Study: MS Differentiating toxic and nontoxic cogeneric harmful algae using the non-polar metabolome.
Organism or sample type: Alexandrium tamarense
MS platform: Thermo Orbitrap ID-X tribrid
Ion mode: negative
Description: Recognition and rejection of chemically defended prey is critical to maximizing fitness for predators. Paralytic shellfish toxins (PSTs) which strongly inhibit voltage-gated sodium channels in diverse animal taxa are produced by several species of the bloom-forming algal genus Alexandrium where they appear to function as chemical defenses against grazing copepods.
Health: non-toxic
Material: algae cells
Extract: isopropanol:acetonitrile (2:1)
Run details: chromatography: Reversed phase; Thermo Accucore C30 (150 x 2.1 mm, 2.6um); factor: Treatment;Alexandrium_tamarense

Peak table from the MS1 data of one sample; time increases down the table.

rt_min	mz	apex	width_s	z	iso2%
5.63	997.693	1.7e5	6	1	34
5.64	943.664	1.9e5	7	-	-
5.65	1860.379	5.2e5	4	1	75
5.65	610.541	1.2e5	6	1	-
5.66	1928.366	1.2e5	5	1	88
5.66	892.651	8.7e4	5	1	-
5.67	942.661	2.9e5	7	-	-
5.67	1121.695	2.0e5	4	1	-
5.67	759.626	8.6e4	3	-	-
5.68	682.563	4.5e5	6	1	-
5.68	654.500	2.5e5	5	-	-
5.68	970.563	1.5e5	8	-	-
5.68	944.657	9.6e4	7	-	-
5.68	598.541	8.8e4	4	-	-
5.68	1010.648	8.8e4	8	-	-
5.68	565.047	8.7e4	14	-	-
5.68	1353.831	8.6e4	7	1	40
5.69	830.592	3.4e5	4	1	15
5.69	1065.654	1.3e5	4	1	-
5.69	987.561	1.2e5	3	-	-
5.71	515.472	4.7e5	3	1	30
5.71	1464.042	4.2e5	5	1	88
5.71	1247.311	1.8e5	4	1	101
5.71	542.491	1.6e5	3	-	-
5.71	595.541	1.5e5	3	1	-
5.71	590.408	1.4e5	3	-	-
5.71	547.399	1.2e5	4	-	-
5.71	248.961	1.1e5	3	-	-
5.71	781.543	9.4e4	5	-	-
5.71	351.008	8.0e4	9	-	-
5.72	845.587	3.7e5	3	1	-
5.72	565.405	3.4e5	3	1	-
5.72	767.571	2.6e5	3	1	-
5.72	591.404	2.4e5	4	1	-
5.72	723.484	1.9e5	4	1	-
5.72	895.505	1.4e5	3	-	-
5.73	891.578	4.8e5	3	1	16
5.73	564.408	1.7e5	3	1	62
5.73	811.464	1.4e5	3	-	-
5.73	813.480	1.2e5	2	-	-
5.73	1836.056	2.2e5	6	1	-
5.73	961.495	1.8e5	4	1	-
5.73	1039.550	9.7e4	7	-	-
5.73	731.527	8.4e4	4	-	-
5.74	1832.051	4.6e5	4	1	-
5.74	1120.518	2.9e5	10	1	-
5.74	1096.526	2.5e5	7	-	-
5.74	848.348	2.2e5	4	1	-
5.74	628.552	1.9e5	7	-	-
5.74	1080.557	1.6e5	4	1	-
5.74	691.501	1.2e5	4	-	-
5.74	1083.534	1.1e5	8	1	-
5.74	1891.232	1.0e5	3	1	-
5.75	1000.529	4.1e5	7	1	31
5.75	1716.144	9.9e4	4	1	-
5.76	173.436	2.1e5	4	-	-
5.76	1027.529	1.6e5	6	1	-
5.76	1990.068	1.4e5	7	-	-
5.76	1038.546	1.3e5	6	-	-
5.76	982.528	9.2e4	6	-	-
5.76	1165.537	9.2e4	6	-	-
5.76	864.477	9.0e4	3	-	-
5.77	173.435	2.8e5	6	-	-
5.77	1896.084	2.3e5	5	1	-
5.77	200.859	2.1e5	11	-	-
5.77	1057.504	1.9e5	6	-	-
5.77	1071.520	1.6e5	5	1	-
5.77	1134.534	1.4e5	6	-	-
5.77	338.988	1.0e5	9	-	-
5.77	1851.136	8.9e4	6	-	-
5.78	1991.072	3.5e5	4	1	63
5.78	976.512	3.5e5	6	1	-
5.78	1095.523	2.9e5	6	-	-
5.78	1232.721	1.3e5	6	-	-
5.78	992.375	1.1e5	5	-	-
5.78	974.819	1.1e5	4	-	-
5.78	1115.509	1.0e5	5	-	-
5.79	1083.466	1.7e5	6	1	-
5.79	629.555	1.6e5	4	-	-
5.79	1197.544	1.3e5	7	-	-
5.79	1041.499	1.0e5	11	-	-
5.79	1132.470	1.0e5	7	1	-
5.79	1113.499	9.6e4	7	-	-
5.79	975.808	8.9e4	4	-	-
5.80	1058.507	1.5e5	4	-	-
5.80	1133.531	1.5e5	7	-	-
5.81	1115.540	1.6e5	9	1	-
5.81	1231.718	1.5e5	6	-	-
5.81	742.530	1.4e5	6	-	-
5.81	1121.520	1.2e5	6	-	-
5.81	1179.552	1.1e5	4	-	-
5.81	1229.550	8.7e4	4	-	-
5.82	1549.084	4.7e5	4	1	68
5.82	1119.515	3.7e5	11	-	-
5.82	1187.502	1.4e5	5	1	-
5.82	1017.572	1.2e5	3	-	-
5.82	1198.547	1.2e5	3	-	-
5.82	825.604	1.1e5	6	-	-
5.82	1504.079	1.0e5	3	-	-
5.83	258.901	9.0e4	7	-	-
5.83	1081.560	8.6e4	4	-	-
5.84	1016.569	9.5e4	8	-	-
5.85	600.512	3.5e5	4	1	35
5.85	1906.051	1.5e5	4	1	-
5.85	795.489	1.2e5	4	-	-
5.85	627.531	9.5e4	4	1	-
5.85	748.503	1.7e5	6	-	-
5.85	796.492	1.1e5	2	-	-
5.86	921.503	4.3e5	6	1	24
5.86	1576.049	1.6e5	4	1	47
5.87	680.515	2.8e5	5	-	-
5.87	1258.005	1.9e5	4	1	-
5.87	1958.075	1.7e5	4	1	85
5.88	437.023	1.5e5	20	-	-
5.88	987.561	1.4e5	3	1	-
5.88	1043.597	1.2e5	6	1	-
5.88	397.889	1.0e5	7	-	-
5.88	1009.555	8.0e4	6	-	-
5.89	1662.873	1.6e5	5	1	79
5.89	1086.518	1.3e5	6	1	-
5.89	608.526	9.6e4	4	-	-
5.89	368.999	9.5e4	18	-	-
5.89	775.621	9.0e4	6	1	-
5.90	159.975	4.5e5	6	-	-
5.90	969.524	2.1e5	6	-	-
5.90	248.961	2.0e5	13	-	-
5.90	1123.710	1.8e5	4	1	33
5.90	551.517	1.7e5	6	-	-
5.90	156.981	1.5e5	7	-	-
5.90	194.989	1.1e5	16	-	-
5.90	1957.072	1.1e5	4	-	-
5.90	1013.550	9.7e4	3	-	-
5.91	1396.765	8.3e4	3	1	-
5.92	1013.577	9.6e4	8	-	-
5.92	449.023	8.8e4	37	-	-
5.93	1003.538	2.1e5	4	-	-
5.93	1002.535	1.8e5	4	-	-
5.93	699.568	1.8e5	5	1	-
5.94	401.005	8.2e4	4	-	-
5.95	1346.750	5.0e5	4	1	36
5.95	883.524	3.4e5	4	1	17
5.95	1368.731	2.7e5	5	1	30
5.95	1382.750	1.1e5	6	1	-
5.96	997.555	3.0e5	6	1	-
5.96	912.504	2.3e5	5	1	-
5.97	899.474	1.3e5	4	1	38
5.97	1097.698	1.0e5	6	1	-
5.97	977.490	4.5e5	5	1	21
5.97	1023.480	1.4e5	4	1	-
5.97	1774.007	1.2e5	4	1	-
5.97	401.005	8.7e4	19	-	-
5.98	368.999	1.0e5	10	-	-
5.98	383.014	8.2e4	7	-	-
5.99	1252.777	1.0e5	5	1	48
5.99	433.012	9.5e4	13	-	-
6.00	1145.731	1.9e5	4	1	34
6.00	259.002	1.6e5	16	-	-
6.01	218.989	8.9e4	24	-	-
6.02	369.035	8.4e4	17	-	-
6.02	180.989	8.0e4	13	-	-
6.03	1063.564	1.2e5	5	1	-
6.04	212.911	2.0e5	17	-	-
6.04	291.008	1.5e5	19	-	-
6.04	226.995	9.8e4	18	-	-
6.04	351.008	8.6e4	4	-	-
6.04	316.948	8.0e4	13	-	-
6.05	1441.896	1.1e5	4	1	54
6.05	1189.778	1.0e5	4	1	-
6.05	987.544	9.9e4	5	-	-
6.05	408.991	8.7e4	53	-	-
6.06	417.017	1.0e5	18	-	-
6.06	447.027	8.0e4	22	-	-
6.07	204.989	1.4e5	24	-	-
6.07	487.020	1.3e5	16	-	-
6.08	337.029	1.0e5	19	-	-
6.09	719.594	1.6e5	5	1	-
6.09	192.989	1.4e5	22	-	-
6.09	385.010	9.2e4	20	-	-
6.09	1466.974	8.0e4	23	-	-
6.10	728.539	2.1e5	2	1	-
6.10	1215.701	1.3e5	4	1	-
6.10	323.013	1.3e5	19	-	-
6.10	368.999	9.1e4	3	-	-
6.11	751.535	8.7e4	4	-	-
6.12	579.027	9.6e4	16	-	-
6.12	791.616	9.0e4	4	-	-
6.13	638.553	3.9e5	4	1	48
6.13	1170.089	3.1e5	3	1	26
6.13	744.557	1.8e5	4	1	-
6.13	681.512	1.7e5	5	1	-
6.13	730.541	1.4e5	4	1	-
6.13	637.557	1.3e5	3	-	-
6.13	706.541	1.3e5	6	1	-
6.13	826.560	1.3e5	4	1	-
6.13	566.546	1.2e5	4	-	-
6.13	1142.098	1.1e5	2	1	-
6.13	709.574	1.1e5	4	-	-
6.13	808.570	1.1e5	4	1	-
6.13	860.736	8.3e4	3	-	-
6.13	667.563	8.1e4	4	-	-
6.14	752.531	4.2e5	4	1	11
6.14	762.548	2.4e5	4	1	-
6.14	712.483	1.7e5	4	-	-
6.14	712.551	1.6e5	4	1	-
6.14	794.554	1.0e5	4	-	-
6.14	776.564	1.0e5	4	-	-
6.14	702.454	1.0e5	3	-	-
6.14	515.016	8.8e4	19	-	-
6.14	749.499	8.6e4	6	-	-
6.15	724.540	5.1e5	4	1	-
6.15	566.551	3.3e5	4	1	-
6.15	1241.795	1.7e5	4	1	-
6.15	748.532	1.0e5	5	-	-
6.16	1018.512	5.0e5	6	1	22
6.16	677.545	1.3e5	4	-	-
6.16	1987.091	1.0e5	4	1	-
6.16	497.025	8.3e4	23	-	-
6.17	1331.853	9.4e4	9	1	-
6.17	1533.123	9.2e4	2	1	77
6.17	1160.502	8.6e4	5	-	-
6.17	696.578	8.4e4	6	-	-
6.18	1148.550	3.0e5	6	1	24
6.18	1577.134	3.0e5	5	-	-
6.18	1144.574	1.3e5	7	1	-
6.18	1216.537	1.2e5	4	-	-
6.18	1952.146	1.2e5	4	1	-
6.18	1111.565	1.1e5	6	-	-
6.18	1226.577	9.1e4	6	-	-
6.18	1002.476	9.1e4	4	-	-
6.18	1193.569	9.1e4	4	-	-
6.18	1045.700	9.0e4	3	-	-
6.18	1069.531	8.8e4	7	-	-
6.18	555.007	8.8e4	35	-	-
6.19	1431.879	3.0e5	3	1	33
6.19	1028.561	2.5e5	6	-	-
6.19	1161.562	1.9e5	7	1	-
6.19	1083.564	1.9e5	7	-	-
6.19	1112.500	1.2e5	5	-	-
6.19	1122.702	8.7e4	5	-	-
6.20	173.436	2.2e5	6	-	-
6.20	1123.554	1.9e5	5	1	-
6.20	1085.536	1.4e5	4	-	-
6.20	1208.587	1.2e5	4	-	-
6.20	1020.788	9.2e4	4	-	-
6.20	1258.584	8.5e4	4	-	-
6.20	1962.152	8.0e4	3	1	-
6.21	1576.132	3.1e5	4	-	-
6.21	1418.747	2.0e5	6	1	36
6.21	173.435	1.9e5	6	-	-
6.21	1578.138	1.7e5	5	-	-
6.21	353.004	1.2e5	7	-	-
6.21	1259.749	1.2e5	6	1	53
6.21	697.879	9.4e4	3	2	-
6.21	1141.888	8.2e4	4	-	-
6.22	1396.766	5.1e5	5	1	41
6.22	1082.560	4.9e5	7	-	-
6.22	1147.546	4.5e5	6	-	-
6.22	1029.564	2.0e5	6	1	-
6.22	1265.673	1.4e5	6	1	56
6.22	1108.588	1.2e5	7	1	-
6.22	1215.534	1.2e5	6	-	-
6.22	1112.568	1.1e5	5	-	-
6.22	1066.577	1.0e5	4	1	-
6.22	1055.561	9.4e4	5	-	-
6.22	887.623	9.3e4	5	-	-
6.22	1099.551	8.6e4	5	-	-
6.22	1094.573	8.4e4	5	-	-
6.22	1097.731	2.9e5	4	1	30
6.22	927.550	1.9e5	5	1	-
6.22	1111.497	1.6e5	6	-	-
6.22	888.627	1.2e5	4	-	-
6.22	1225.575	1.1e5	7	-	-
6.22	1207.584	9.8e4	6	-	-
6.22	1666.961	9.7e4	24	-	-
6.22	351.008	9.6e4	14	-	-
6.22	1086.538	8.3e4	6	-	-
6.23	723.535	3.3e5	8	-	-
6.23	1143.572	1.6e5	7	-	-
6.23	200.859	1.2e5	6	-	-
6.23	1175.578	1.0e5	6	1	-
6.24	1849.084	4.3e5	3	1	43
6.24	1848.081	2.4e5	3	-	-
6.24	933.683	1.5e5	7	1	-
6.24	1302.792	1.0e5	4	-	-
6.25	1266.793	3.7e5	4	1	34
6.25	935.519	3.6e5	5	1	35
6.25	949.495	2.5e5	4	1	24
6.25	995.486	1.2e5	4	1	-
6.26	1047.682	3.2e5	5	1	21
6.26	1321.329	1.4e5	3	1	79
6.26	715.532	1.0e5	2	-	-
6.27	1322.751	1.0e5	5	1	-
6.28	1064.664	9.7e4	4	1	-
6.29	996.676	2.4e5	4	1	-
6.29	1954.063	1.4e5	7	1	-
6.29	692.340	1.3e5	4	-	-
6.29	174.956	1.2e5	49	-	-
6.29	695.547	9.7e4	4	-	-
6.31	827.514	2.0e5	4	1	-
6.31	1402.734	8.6e4	6	1	-
6.32	1071.473	5.2e5	4	1	33
6.32	1929.982	3.7e5	4	1	-
6.32	1945.977	2.1e5	3	1	-
6.32	1117.463	1.7e5	3	1	54
6.32	992.488	1.7e5	4	1	-
6.32	1123.465	1.2e5	5	1	40
6.32	1025.467	1.2e5	4	1	-
6.33	977.462	2.0e5	4	1	85
6.34	824.535	9.1e4	4	-	-
6.34	1963.973	8.3e4	3	-	-
6.34	757.543	3.5e5	5	1	13
6.34	825.531	2.7e5	6	1	-
6.35	1123.714	3.0e5	4	1	25
6.35	995.576	1.8e5	4	1	-
6.35	319.002	8.2e4	17	-	-
6.36	756.547	8.2e4	6	-	-
6.36	401.005	8.2e4	18	-	-
6.37	1481.895	4.4e5	4	1	50
6.37	1381.863	2.0e5	4	1	32
6.37	1215.734	1.6e5	5	1	-
6.37	981.525	9.6e4	5	-	-
6.37	1550.885	9.3e4	4	-	-
6.39	1031.439	2.2e5	6	1	107
6.40	1028.561	2.0e5	4	1	-
6.40	1348.766	1.8e5	5	1	33
6.41	1147.547	2.1e5	4	1	33
6.41	1071.715	1.3e5	6	1	-
6.41	1108.588	1.1e5	4	1	-
6.41	1123.554	1.0e5	3	1	-
6.41	1143.571	1.0e5	2	1	-
6.41	312.992	1.0e5	15	-	-
6.41	1093.574	9.0e4	3	1	-
6.42	1191.779	9.6e4	4	1	-
6.42	1114.816	9.5e4	3	1	-
6.42	1035.444	9.2e4	3	-	-
6.43	1316.809	3.1e5	4	1	38
6.43	1141.686	1.4e5	4	1	-
6.43	815.626	1.1e5	4	1	-
6.43	771.490	9.7e4	3	-	-
6.43	1017.773	9.3e4	7	-	-
6.45	983.540	3.7e5	3	1	-
6.45	724.503	2.8e5	4	-	-
6.45	1361.963	2.3e5	3	1	51
6.45	1034.440	1.8e5	7	-	-
6.45	1578.080	1.2e5	2	1	104
6.45	1329.844	1.2e5	4	1	-
6.45	368.999	9.9e4	17	-	-
6.45	705.510	9.7e4	4	-	-
6.45	816.576	8.4e4	16	-	-
6.46	1307.847	4.7e5	4	1	33
6.46	1025.586	3.3e5	6	1	33
6.46	1236.004	1.4e5	3	1	-
6.46	833.652	1.1e5	4	1	-
6.46	673.526	8.2e4	3	-	-
6.46	719.532	2.9e5	4	1	-
6.46	927.469	2.7e5	4	1	39
6.46	975.682	1.9e5	3	1	-
6.46	1475.867	1.8e5	4	1	-
6.46	173.435	1.5e5	11	-	-
6.46	1143.701	1.4e5	2	-	-
6.46	1044.600	1.1e5	2	1	-
6.46	1117.804	1.1e5	6	1	-
6.46	1209.008	1.1e5	3	-	-
6.47	1520.104	3.8e5	3	1	73
6.47	1169.919	2.3e5	4	1	-
6.47	1765.952	1.3e5	24	-	-
6.47	1242.793	1.3e5	3	-	-
6.47	1115.703	1.2e5	4	1	-
6.47	1262.020	1.2e5	2	1	-
6.48	1236.021	3.1e5	4	1	43
6.48	719.583	2.5e5	3	1	-
6.48	613.504	1.2e5	4	-	-
6.48	1235.024	1.1e5	3	-	-
6.48	318.982	8.9e4	26	-	-
6.48	661.030	8.5e4	34	-	-
6.49	1001.506	4.3e5	4	1	49
6.49	293.176	4.1e5	9	1	-
6.49	543.504	3.9e5	3	1	25
6.49	876.626	2.3e5	4	1	-
6.49	1262.037	2.1e5	3	1	-
6.49	755.539	2.0e5	2	-	-
6.49	639.520	1.7e5	3	-	-
6.49	455.014	1.3e5	12	-	-
6.49	710.594	1.2e5	3	-	-
6.49	593.082	1.2e5	9	-	-
6.49	869.688	1.1e5	5	-	-
6.49	570.521	1.1e5	4	-	-
6.49	750.519	1.1e5	4	-	-
6.49	316.948	1.0e5	8	-	-
6.49	467.448	9.3e4	18	-	-
6.49	383.014	8.6e4	22	-	-
6.50	751.515	5.0e5	4	1	-
6.50	1062.065	3.4e5	3	1	-
6.50	248.961	3.2e5	5	-	-
6.50	667.509	3.2e5	4	1	-
6.50	977.640	1.9e5	3	1	-
6.50	765.568	1.5e5	3	-	-
6.50	1073.731	1.4e5	3	-	-
6.50	723.578	1.2e5	4	-	-
6.50	1292.893	1.0e5	2	1	-
